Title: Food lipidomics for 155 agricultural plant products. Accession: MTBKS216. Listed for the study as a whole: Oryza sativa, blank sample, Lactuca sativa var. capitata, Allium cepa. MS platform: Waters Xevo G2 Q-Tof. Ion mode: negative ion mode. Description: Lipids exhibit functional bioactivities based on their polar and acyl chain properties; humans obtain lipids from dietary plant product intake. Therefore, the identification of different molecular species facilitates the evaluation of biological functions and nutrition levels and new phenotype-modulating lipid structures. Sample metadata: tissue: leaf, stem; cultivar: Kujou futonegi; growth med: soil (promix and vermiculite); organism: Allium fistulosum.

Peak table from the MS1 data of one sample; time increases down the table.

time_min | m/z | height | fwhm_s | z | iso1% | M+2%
7.09 | 137.009 | 2.2e2 | 2 | - | - | -
7.10 | 199.806 | 6.2e2 | 7 | - | - | -
7.10 | 485.278 | 2.3e2 | 2 | - | - | -
7.10 | 142.881 | 3.2e2 | 5 | - | - | -
7.10 | 906.701 | 2.4e2 | 3 | - | - | -
7.11 | 915.728 | 7.4e2 | 4 | - | - | -
7.11 | 853.724 | 6.2e2 | 5 | - | - | -
7.11 | 673.483 | 4.6e2 | 2 | - | - | -
7.11 | 938.539 | 4.8e2 | 2 | 1 | 46 | -
7.11 | 320.719 | 2.8e2 | 2 | - | - | -
7.11 | 853.737 | 4.9e2 | 3 | - | - | -
7.11 | 1037.799 | 2.3e2 | 1 | - | - | -
7.12 | 667.569 | 8.1e2 | 3 | - | - | -
7.12 | 123.053 | 5.2e2 | 2 | - | - | -
7.12 | 153.868 | 3.5e2 | 2 | - | - | -
7.12 | 910.465 | 2.6e2 | 5 | - | - | -
7.12 | 1450.990 | 6.0e2 | 2 | - | - | -
7.12 | 187.943 | 2.0e2 | 3 | - | - | -
7.13 | 1469.936 | 3.4e2 | 5 | - | - | -
7.13 | 134.033 | 2.6e2 | 3 | - | - | -
7.13 | 1064.830 | 3.0e2 | 2 | - | - | -
7.13 | 1451.958 | 2.3e2 | 2 | - | - | -
7.14 | 785.602 | 7.5e2 | 3 | - | - | -
7.14 | 668.568 | 7.2e2 | 2 | - | - | -
7.14 | 697.477 | 5.2e2 | 4 | - | - | -
7.14 | 1471.941 | 3.0e2 | 1 | - | - | -
7.14 | 1074.851 | 2.0e2 | 2 | - | - | -
7.14 | 796.640 | 7.4e2 | 3 | - | - | -
7.14 | 916.726 | 4.4e2 | 1 | - | - | -
7.14 | 871.618 | 2.4e2 | 2 | - | - | -
7.14 | 693.458 | 3.7e2 | 4 | - | - | -
7.14 | 121.034 | 2.8e2 | 2 | - | - | -
7.14 | 115.919 | 2.1e2 | 1 | - | - | -
7.15 | 1053.763 | 3.4e2 | 2 | - | - | -
7.16 | 1446.961 | 4.7e2 | 2 | - | - | -
7.16 | 1450.969 | 4.2e2 | 2 | - | - | -
7.16 | 691.418 | 3.4e2 | 1 | - | - | -
7.16 | 124.051 | 2.6e2 | 4 | - | - | -
7.16 | 257.819 | 2.4e2 | 4 | - | - | -
7.16 | 231.930 | 2.3e2 | 2 | - | - | -
7.16 | 1545.935 | 2.2e2 | 2 | - | - | -
7.16 | 187.944 | 3.2e2 | 3 | - | - | -
7.16 | 130.040 | 2.3e2 | 1 | - | - | -
7.16 | 174.955 | 2.0e2 | 1 | - | - | -
7.16 | 162.838 | 5.0e2 | 3 | - | - | -
7.16 | 786.592 | 2.8e2 | 2 | - | - | -
7.17 | 826.542 | 2.3e2 | 1 | - | - | -
7.17 | 157.928 | 2.1e2 | 1 | - | - | -
7.17 | 693.444 | 5.7e2 | 2 | - | - | -
7.18 | 1470.958 | 2.3e2 | 3 | - | - | -
7.18 | 322.715 | 7.8e2 | 2 | - | - | -
7.18 | 938.564 | 2.8e2 | 2 | - | - | -
7.19 | 802.568 | 2.1e2 | 2 | - | - | -
7.19 | 1469.958 | 4.7e2 | 2 | - | - | -
7.19 | 952.523 | 2.8e2 | 3 | - | - | -
7.19 | 670.451 | 3.7e2 | 5 | - | - | -
7.19 | 134.033 | 2.1e2 | 2 | - | - | -
7.20 | 1450.976 | 5.4e2 | 6 | - | - | -
7.20 | 854.729 | 3.4e2 | 3 | - | - | -
7.20 | 485.287 | 2.1e2 | 2 | - | - | -
7.20 | 106.039 | 2.0e2 | 2 | - | - | -
7.21 | 1446.949 | 6.3e2 | 4 | - | - | -
7.21 | 101.936 | 4.6e2 | 2 | - | - | -
7.21 | 697.485 | 3.4e2 | 1 | - | - | -
7.21 | 769.419 | 2.0e2 | 3 | - | - | -
7.22 | 693.444 | 5.4e2 | 3 | - | - | -
7.22 | 148.050 | 3.3e2 | 1 | - | - | -
7.22 | 101.933 | 2.6e2 | 1 | - | - | -
7.22 | 107.024 | 2.5e2 | 2 | - | - | -
7.22 | 204.941 | 2.3e2 | 1 | - | - | -
7.22 | 1063.835 | 2.1e2 | 2 | - | - | -
7.23 | 871.624 | 2.2e2 | 2 | - | - | -
7.24 | 938.534 | 3.3e2 | 4 | - | - | -
7.24 | 1470.930 | 2.2e2 | 3 | - | - | -
7.24 | 144.878 | 3.3e2 | 3 | - | - | -
7.24 | 159.974 | 2.1e2 | 6 | - | - | -
7.24 | 182.837 | 2.1e2 | 3 | - | - | -
7.24 | 106.040 | 3.6e2 | 1 | - | - | -
7.24 | 942.742 | 2.7e2 | 3 | - | - | -
7.25 | 127.051 | 2.2e2 | 2 | - | - | -
7.25 | 150.065 | 2.1e2 | 3 | - | - | -
7.26 | 479.474 | 3.4e2 | 1 | - | - | -
7.27 | 941.736 | 7.6e2 | 2 | - | - | -
7.27 | 1450.996 | 6.3e2 | 2 | - | - | -
7.27 | 1545.932 | 5.0e2 | 3 | - | - | -
7.27 | 324.714 | 3.2e2 | 3 | - | - | -
7.27 | 697.472 | 2.8e2 | 4 | - | - | -
7.27 | 915.733 | 2.4e2 | 3 | - | - | -
7.28 | 699.495 | 5.1e2 | 2 | - | - | -
7.28 | 133.043 | 2.3e2 | 4 | - | - | -
7.28 | 182.841 | 2.7e2 | 3 | - | - | -
7.28 | 670.468 | 2.0e2 | 2 | - | - | -
7.28 | 101.935 | 4.8e2 | 3 | - | - | -
7.28 | 1470.960 | 2.6e2 | 2 | - | - | -
7.28 | 1546.926 | 2.5e2 | 4 | - | - | -
7.29 | 942.758 | 5.9e2 | 2 | 1 | 35 | -
7.29 | 802.557 | 2.9e2 | 1 | - | - | -
7.29 | 1424.994 | 2.1e2 | 3 | - | - | -
7.30 | 534.533 | 2.5e2 | 2 | - | - | -
7.31 | 693.446 | 5.4e2 | 4 | 1 | 39 | -
